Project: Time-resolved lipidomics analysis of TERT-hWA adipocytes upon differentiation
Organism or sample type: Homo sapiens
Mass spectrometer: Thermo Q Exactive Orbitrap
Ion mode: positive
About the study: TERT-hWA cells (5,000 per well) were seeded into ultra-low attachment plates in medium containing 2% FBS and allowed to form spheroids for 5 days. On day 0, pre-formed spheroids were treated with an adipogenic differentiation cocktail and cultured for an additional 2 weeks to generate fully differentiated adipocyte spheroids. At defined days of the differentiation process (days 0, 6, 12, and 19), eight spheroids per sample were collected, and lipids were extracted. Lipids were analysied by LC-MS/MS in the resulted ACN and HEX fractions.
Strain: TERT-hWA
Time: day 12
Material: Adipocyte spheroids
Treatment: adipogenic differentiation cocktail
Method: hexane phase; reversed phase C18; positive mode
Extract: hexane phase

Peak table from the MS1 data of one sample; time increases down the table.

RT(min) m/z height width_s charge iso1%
9.40 640.5884 4.4e4 24 - -
9.40 340.9307 4.3e4 271 - -
9.40 640.8340 2.7e4 21 - -
9.40 284.9936 2.5e4 49 - -
9.45 371.8850 2.9e4 119 - -
9.45 283.1904 2.6e4 117 - -
9.49 270.9780 3.6e4 199 - -
9.54 351.0997 1.2e5 272 - -
9.54 886.7695 3.0e4 127 - -
9.54 360.8509 2.6e4 32 - -
9.58 317.1154 9.4e4 173 - -
9.58 284.2223 2.7e4 46 - -
9.58 479.3942 2.6e4 19 - -
9.58 295.1518 2.4e4 27 - -
9.63 255.0590 2.2e5 186 - -
9.63 585.4497 4.4e4 24 - -
9.63 709.8261 4.2e4 223 - -
9.63 271.2271 3.1e4 138 - -
9.63 433.3655 2.9e4 11 - -
9.63 553.3899 2.9e4 19 - -
9.63 368.2648 2.6e4 22 - -
9.63 267.2321 2.3e4 22 - -
9.67 335.1256 2.9e5 288 - -
9.67 269.0746 4.5e4 282 - -
9.67 348.9905 3.6e4 167 - -
9.67 409.2723 3.3e4 146 - -
9.67 316.2486 2.9e4 90 - -
9.67 311.1470 2.9e4 27 - -
9.67 320.2436 2.4e4 24 - -
9.67 521.3824 2.3e4 19 - -
9.67 531.4086 2.3e4 24 - -
9.72 383.3315 3.6e4 11 - -
9.76 287.1547 3.0e4 133 - -
9.76 367.3001 3.0e4 14 - -
9.76 266.1390 2.3e4 29 - -
9.76 274.1716 2.2e4 22 - -
9.80 385.3470 1.1e5 16 - -
9.80 337.2352 2.9e4 32 - -
9.80 808.7529 2.5e4 24 - -
9.80 265.1428 2.3e4 27 - -
